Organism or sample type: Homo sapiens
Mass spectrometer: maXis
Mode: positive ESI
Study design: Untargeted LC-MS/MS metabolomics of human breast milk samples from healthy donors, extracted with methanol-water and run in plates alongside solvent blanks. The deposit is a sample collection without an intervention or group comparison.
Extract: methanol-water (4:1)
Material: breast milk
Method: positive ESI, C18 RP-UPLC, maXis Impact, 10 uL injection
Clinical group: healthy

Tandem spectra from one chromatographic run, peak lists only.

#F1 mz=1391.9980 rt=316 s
strong (>30%): 226.1181 244.1656 367.2361 410.2363 460.2185 584.3048 682.3682 736.3674 1167.6094 1363.7255 1364.7313 1365.7351
medium (5-30%): 169.0957 183.1497 211.1420 249.1590 268.1667 277.1555 314.1491 340.1594 343.2339 349.1903 461.2269 473.2372 480.3201 549.3373 578.2985 584.8094 585.3087 682.8685 683.3712 737.3690 738.9072 961.4842 1168.6056 1391.9954

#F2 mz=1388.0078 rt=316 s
strong (>30%): 211.1437 226.1175 244.1649 268.1655 367.2351 410.2392 460.2197 473.2390 578.2943 584.3062 682.3670 1363.7291 1364.7307 1365.7354
medium (5-30%): 169.0961 183.1456 233.1284 249.1597 318.1463 340.1848 437.2194 453.2408 465.2166 480.3147 566.3259 584.8070 683.3664 736.3668 737.3722 942.5047 961.4764 1167.6097 1168.6052 1284.6908 1285.7031 1366.7286

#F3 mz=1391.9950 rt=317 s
strong (>30%): 169.0966 183.1493 211.1432 226.1183 244.1663 249.1579 268.1655 367.2321 453.2386 460.2185 461.2253 473.2346 584.3136 584.8090 736.3609 1167.6080 1168.6062 1363.7153 1364.7327 1365.7351
medium (5-30%): 136.0743 261.1226 282.1805 349.1857 436.2593 480.3168 578.2946 682.3723 737.3598 739.3992 846.4410 922.0082 942.4944 1169.6267 1284.7029 1285.6925

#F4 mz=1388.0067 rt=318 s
strong (>30%): 169.0967 226.1178 244.1672 268.1650 340.1782 367.2326 410.2413 437.2151 460.2198 480.3166 578.3045 584.3035 682.3704 736.3668 1167.6118 1168.6145 1363.7268 1364.7335 1365.7292
medium (5-30%): 136.0731 183.1498 211.1489 368.2387 453.2423 465.2127 473.2395 566.3331 567.3352 584.8096 608.3148 683.3776 788.4246 942.4903 1284.7095 1366.7450 1366.8145

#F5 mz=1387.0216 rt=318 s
strong (>30%): 211.1438 226.1181 244.1658 282.1837 367.2354 410.2456 473.2400 566.3239 578.2965 683.3731 736.3668 889.5457 1167.5989 1284.7090 1285.7047 1363.7384 1364.7255 1365.7305
medium (5-30%): 169.0947 268.1681 437.2184 453.2456 460.2243 465.2114 480.3185 584.3038 636.3060 682.3644 737.3748 738.9132 739.4096 776.4693 962.4943 1143.6328 1171.6022 1172.6248

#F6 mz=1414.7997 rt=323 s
strong (>30%): 183.1492 226.1174 341.1805
medium (5-30%): 185.1653 211.1431 227.1195 310.2157 323.1679 339.1980 354.1800 436.2528 493.2742 624.3769 691.3953 697.3701 788.4113 887.4737 905.4866 1190.7399 1245.6862 1246.6748 1247.6844 1358.7146 1402.1517 1405.7281 1407.7064 1407.8378 1407.9990 1408.1035 1408.6423 1410.5016 1411.3466 1411.9783 1412.0702 1412.1052 1414.7799

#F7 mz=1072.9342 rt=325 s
strong (>30%): 183.1480 211.1432 226.1187 323.1720
medium (5-30%): 110.0701 120.0809 129.1023 136.0743 198.1208 226.1523 227.1216 242.1499 243.1438 245.1270 268.1665 327.1684 340.1922 436.2577 453.2486 470.2473 484.7891 507.2198 509.3159 511.2794 533.3071 583.8378 598.2997 624.3710 625.3799 640.4028 640.8721 641.4016 729.4072 862.4830 863.4780 889.5258

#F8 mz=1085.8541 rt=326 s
strong (>30%): 183.1479 211.1411 226.1181 268.1288 340.1852 381.2076
medium (5-30%): 169.1370 185.0875 198.1209 200.1347 257.1221 280.1235 280.1626 282.1866 286.1439 298.1908 323.1678 327.1644 340.1587 354.1782 399.2236 408.2636 436.2541 452.2094 453.2430 565.3032 572.8282 598.2993 599.3062 600.2688 624.3680 677.3932 697.3687 889.5591 959.5082 1060.6044

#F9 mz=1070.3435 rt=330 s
strong (>30%): 183.1496 211.1428 226.1188 323.1726
medium (5-30%): 101.0721 110.0725 169.1352 198.1241 212.1456 226.1575 227.1181 245.1303 294.1790 322.1723 327.1726 339.2003 342.1894 354.1861 356.1916 388.1599 396.2291 426.2299 436.2528 470.2422 483.2895 507.2281 598.3003 624.3728 640.3809 640.8825 697.3737 729.3961 770.4781 881.5251 894.4767 903.2573

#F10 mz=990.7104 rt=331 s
strong (>30%): 183.1479 211.1419 226.1189 624.3727
medium (5-30%): 169.1354 197.1266 198.1220 200.1377 212.1072 226.1576 227.1232 242.1505 243.1422 299.1755 323.1711 324.2270 327.1639 339.2027 354.1788 365.1985 388.1703 414.2379 436.2520 453.2455 470.2402 485.2964 507.2213 511.2808 572.8227 625.3652 627.3986 640.3742 713.3663 725.4411 729.4052 753.4447

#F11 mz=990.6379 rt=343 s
strong (>30%): 183.1496 211.1431 226.1184
medium (5-30%): 115.0885 116.0692 159.0879 169.1357 181.0974 184.1537 198.1230 217.1287 226.1535 227.1262 245.1303 323.1738 325.1840 339.2096 354.1756 436.2567 448.2244 453.2414 507.2253 509.3166 511.2936 598.2985 624.3748 631.3777 632.3734 640.3547 697.3637 753.4374 754.4374 862.4743 881.5358 889.5288 956.2689

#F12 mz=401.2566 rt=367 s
strong (>30%): 247.1208 265.1314
medium (5-30%): 211.0995 229.1111 248.1246 266.1364 283.1437
weak (<5%): 147.0662 212.1067 229.0753 230.1128 231.1406 247.0853 247.1991 249.1540 265.1904 267.1332 270.1438 282.0528 284.1450 288.1517 303.0833 307.1599 358.0003

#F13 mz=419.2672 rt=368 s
strong (>30%): 247.1212 265.1314
medium (5-30%): 211.0997 229.1105 266.1366 283.1419
weak (<5%): 97.1150 160.9918 182.1691 212.1108 230.1187 248.1242 251.0970 265.2012 267.1353 268.0158 284.1462 401.1299 401.2561 419.2698

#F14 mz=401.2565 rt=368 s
strong (>30%): 247.1225 265.1318
medium (5-30%): 211.0994 229.1093 247.0840 249.1514 266.1373 283.1380
weak (<5%): 110.9745 117.9605 123.9345 167.0182 168.0282 190.9580 195.1256 221.0325 229.0801 230.1110 231.0598 233.1068 247.9399 248.1192 251.1555 265.1895 266.0401 267.1394 272.9839 289.0323 307.0862 325.1484 327.1817 339.2216 345.1032 355.1992 366.0941 399.3049

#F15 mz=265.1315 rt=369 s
strong (>30%): 247.1199 265.1325
medium (5-30%): 211.1019 229.1146 230.1166 248.1255 249.1562
weak (<5%): 89.9626 103.0525 119.0846 124.0750 141.0280 146.1025 146.9989 150.0508 155.0412 165.0077 169.0509 173.0616 178.1586 179.0886 181.0451 188.0532 188.0791 214.1071 217.0138 221.1111 226.0930 231.1340 233.9145 249.1289 255.8125

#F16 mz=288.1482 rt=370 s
strong (>30%): 229.1094 247.1205 265.1317
medium (5-30%): 211.0978 212.1012 227.0685 233.9681 242.2455 245.0845 266.1360 283.1404
weak (<5%): 154.9265 165.0467 169.9990 186.0225 191.0308 198.9993 202.0558 207.0924 231.1283

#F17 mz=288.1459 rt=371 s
strong (>30%): 211.0981 229.1071 247.1209 265.1334
medium (5-30%): 105.0670 131.0851 132.9826 133.9966 134.9835 149.0116 156.9753 164.9778 168.9915 173.0146 194.8606 201.1096 212.1014 213.0775 215.9711 229.0416 231.0905 231.1097 243.8972 247.1568 247.1864 248.1295 265.2256 266.1326 267.1320 274.1644 282.9311 283.1415 286.2640

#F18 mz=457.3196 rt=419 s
strong (>30%): 275.1519 293.1632
medium (5-30%): 239.1308 257.1412 276.1560
weak (<5%): 240.1353 258.1447 277.1582 277.1851 294.1654 311.1734

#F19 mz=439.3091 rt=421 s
strong (>30%): 275.1528 293.1627
medium (5-30%): 239.1312 257.1420 276.1549 294.1703
weak (<5%): 89.0650 96.9428 153.9587 161.0068 189.0003 217.0163 225.1645 240.1368 257.1759 258.1440 258.8804 273.1090 275.1971 275.3011 279.0165 293.2108 295.1745 311.1747 316.9852 345.1864 357.1063 365.1412 383.1640 417.2119

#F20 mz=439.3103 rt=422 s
strong (>30%): 275.1511 293.1630
medium (5-30%): 239.1317 257.1417 276.1577
weak (<5%): 140.0690 160.9739 198.9951 203.0759 217.0693 217.0899 240.1366 255.0833 258.1449 259.1370 279.0337 283.9897 293.2180 303.1722 307.1543 311.1730 359.2497 376.2321 385.0757

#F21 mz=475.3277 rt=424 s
strong (>30%): 275.1524 293.1615
medium (5-30%): 239.1323 257.1416 276.1567 311.1741
weak (<5%): 123.0112 148.9726 219.0155 228.9735 232.1441 240.1334 244.0828 245.1462 258.1450 277.1513 277.2222 285.9191 294.1660 295.1762 301.1510 341.9766 355.1417 408.1896

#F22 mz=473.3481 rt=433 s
strong (>30%): 217.1266 223.0488 303.1846 322.2258 322.7263 359.2099 377.2193
medium (5-30%): 109.1006 112.0278 131.0029 149.0126 167.0218 185.0301 211.2055 226.1314 267.1603 268.1616 285.1739 285.2410 304.1883 321.1924 323.2330 360.2132 378.2231
weak (<5%): 121.0345 132.0037 134.9938 212.2077 219.1257 224.0512 286.1797 286.2475 287.1884 305.1879 339.2098 375.1137

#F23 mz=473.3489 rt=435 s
strong (>30%): 149.0110 167.0223 217.1271 223.0489 303.1852 321.1946 322.2248 359.2096 377.2191
medium (5-30%): 112.0290 112.9899 114.0246 121.0350 131.0036 211.2078 226.1323 267.1609 268.1640 285.1717 285.2433 304.1883 322.7231 323.2296 360.2115 361.2096 433.2412
weak (<5%): 123.1151 189.1109 217.1952 218.1260 227.0446 256.2497 286.1818 331.2281 342.7462 343.1080

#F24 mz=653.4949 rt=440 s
strong (>30%): 325.2336 351.2497
medium (5-30%): 114.0895 194.1152 274.1523 286.2562 311.1882 326.2381 352.2518 385.2252
weak (<5%): 157.0664 163.1409 166.0486 230.1364 259.9633 285.1732 315.1827 318.8951 327.2429 329.1973 345.2285 352.1213 353.2602 354.2050 359.8153 369.2104 370.8925 385.1874 409.9023 411.0400 444.1512 458.2170 514.0634 613.1957 622.0093 650.4799

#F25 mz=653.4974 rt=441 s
strong (>30%): 325.2331 351.2511
medium (5-30%): 109.0279 185.0894 194.1167 227.1603 279.0392 315.1606 326.2331 333.1672 352.2530 393.2729 453.1239
weak (<5%): 170.0315 199.0621 219.0979 247.0575 303.1169 309.1602 321.2018 327.2399 334.1334 371.2036 398.6836 406.1548 440.7113 464.1421 467.3830 593.0322

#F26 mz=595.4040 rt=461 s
strong (>30%): 317.1781 335.1894
medium (5-30%): 318.1815 336.1929
weak (<5%): 301.2027 319.2045 337.1931 353.1972 358.2051

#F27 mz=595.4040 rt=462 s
strong (>30%): 317.1786 335.1895
medium (5-30%): 318.1822 336.1924
weak (<5%): 301.2008 302.2015 319.1789 320.1842 337.1923 353.2038

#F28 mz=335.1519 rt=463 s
strong (>30%): 189.0078 317.1801
medium (5-30%): 128.9840 129.9935 140.9862 142.9794 146.9969 149.0145 151.0099 152.9821 153.0182 155.9874 156.9793 157.0136 158.0223 165.0151 166.0233 166.9996 167.0373 169.0141 170.9957 174.9905 176.9798 177.0180 183.0247 188.9845 191.0017 197.0282 201.0108 203.0166 209.0088 213.0362 227.0531 293.0834 318.1862 333.1501

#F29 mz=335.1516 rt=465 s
strong (>30%): 317.1786
medium (5-30%): 131.0037 140.9834 153.0082 153.9936 154.9999 155.9889 157.0154 161.0099 163.0044 165.0027 167.0004 168.9985 170.9945 174.9893 185.0139 185.9659 187.0019 189.0046 191.0029 195.0363 197.0161 197.0420 201.0016 203.0522 211.0087 215.0491 221.0730 223.0431 229.0619 244.0999 277.1268 283.1237 318.1789 331.1360 332.1361

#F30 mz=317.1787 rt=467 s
strong (>30%): 165.0047 317.1783
medium (5-30%): 105.0123 107.0857 121.1027 130.9765 147.0489 147.0815 149.0660 175.0877 179.0207 189.0398 195.0531 199.0640 200.0305 204.0620 204.0962 208.0774 209.0862 225.0782 229.0652 231.0906 257.2651 281.1800 291.1418 294.1140

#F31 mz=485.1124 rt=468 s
strong (>30%): 485.1122
medium (5-30%): 208.0346 208.0816 209.0331 210.0279 215.0262 223.0608 225.0443 225.0686 226.0381 227.0426 245.0530 281.0556 285.0057 287.1139 299.0630 300.0583 301.0655 303.0590 335.2045 343.0106
weak (<5%): 140.0703 169.0301 203.0202 235.1005 321.1937 347.2033 358.0830 372.0950

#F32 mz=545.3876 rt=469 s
strong (>30%): 317.1797 318.1826 335.1897
medium (5-30%): 109.0999 152.9251 173.0266 184.0749 202.1766 215.0169 231.1014 232.0436 271.0941 309.0129 313.2781 321.1799 332.2213 336.1866 336.2164 337.2091 353.1929 545.3867
weak (<5%): 144.0698 146.9797 149.1321 171.1425 191.0198 211.0668 215.1298 217.0806 305.0718 311.1681 379.2663 437.2954 479.2926

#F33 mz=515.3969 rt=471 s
strong (>30%): 112.0279 223.0489 231.1426 331.2144 350.2555 387.2411
medium (5-30%): 109.1009 121.0324 131.0018 149.0118 167.0202 295.1935 313.2018 313.2703 332.2185 349.2248 405.2524
weak (<5%): 100.9875 133.0047 151.1537 156.1036 170.9996 179.1829 220.9115 224.0575 231.2803 239.2360 241.0573 323.2062 331.2741 350.7632 351.2344 351.2626 352.2541 388.2456 389.2438

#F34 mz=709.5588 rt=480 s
strong (>30%): 353.2657 379.2819
medium (5-30%): 354.2693 380.2842
weak (<5%): 184.0713 231.1439 355.2705 363.2623 363.7648 381.2854

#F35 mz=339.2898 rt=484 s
strong (>30%): 140.9834 174.9901 185.0106 189.0050 191.0005 319.1908 337.2046
medium (5-30%): 114.9843 122.9789 128.9886 131.0001 136.9916 142.9788 149.0105 151.0051 155.0119 156.9816 157.0152 159.0103 161.0106 164.9971 166.9955 167.0371 168.0048 169.0112 170.9985 171.0271 176.9882 181.0498 186.9880 187.0031 201.0078 203.0170 213.0336 215.0462 217.0331

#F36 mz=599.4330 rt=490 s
strong (>30%): 337.2055
medium (5-30%): 319.1947 338.2104 355.2153 356.2172
weak (<5%): 303.2138 319.3918 320.1981 321.1974 321.2343 337.1558 339.2081 357.2578 374.1148

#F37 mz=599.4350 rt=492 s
strong (>30%): 337.2058
medium (5-30%): 319.1949 320.2014 338.2099 355.2142 356.2197
weak (<5%): 95.0867 112.1157 317.1896 318.1962 321.2271 323.1832 339.2108 341.1966 352.8411 357.2098 497.7943

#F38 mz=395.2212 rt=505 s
strong (>30%): 116.9811 158.9984 170.9941 174.9913 176.9846 177.0072 185.0102 189.0060 191.0047 313.1648
medium (5-30%): 118.9817 126.9657 131.0042 132.9974 134.9953 139.0071 142.9994 145.0174 148.9623 155.0091 156.9777 157.0184 158.9740 163.0243 167.0352 169.0268 173.0098 181.0504 187.0032 187.0279 199.0265 203.0233 205.0117 207.0697 315.1615 367.1983

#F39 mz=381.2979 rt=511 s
strong (>30%): 131.0005 167.0376 170.9936 174.9901 185.0106 189.0062 195.0673 199.0272 203.0199
medium (5-30%): 116.9854 132.9963 142.9988 145.0159 149.0117 153.0189 156.9792 157.0144 161.0113 169.0211 171.0300 172.9892 176.9885 179.0335 181.0531 183.0332 187.0079 191.0015 193.0542 197.0609 201.0230 205.0174 207.0663 209.0810 215.0228 217.0365 381.2961

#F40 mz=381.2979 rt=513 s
strong (>30%): 130.9988 142.9996 170.9944 174.9904 185.0100 189.0058 199.0255 203.0212
medium (5-30%): 139.0017 140.9869 149.0102 151.0056 153.0183 155.0361 156.9754 157.0162 161.0094 163.0064 167.0006 167.0374 169.0157 171.0316 172.9928 176.9846 181.0529 186.9998 191.0004 193.0506 195.0683 201.0199 204.0210 205.0177 213.0384 335.1520 337.1657 381.2932
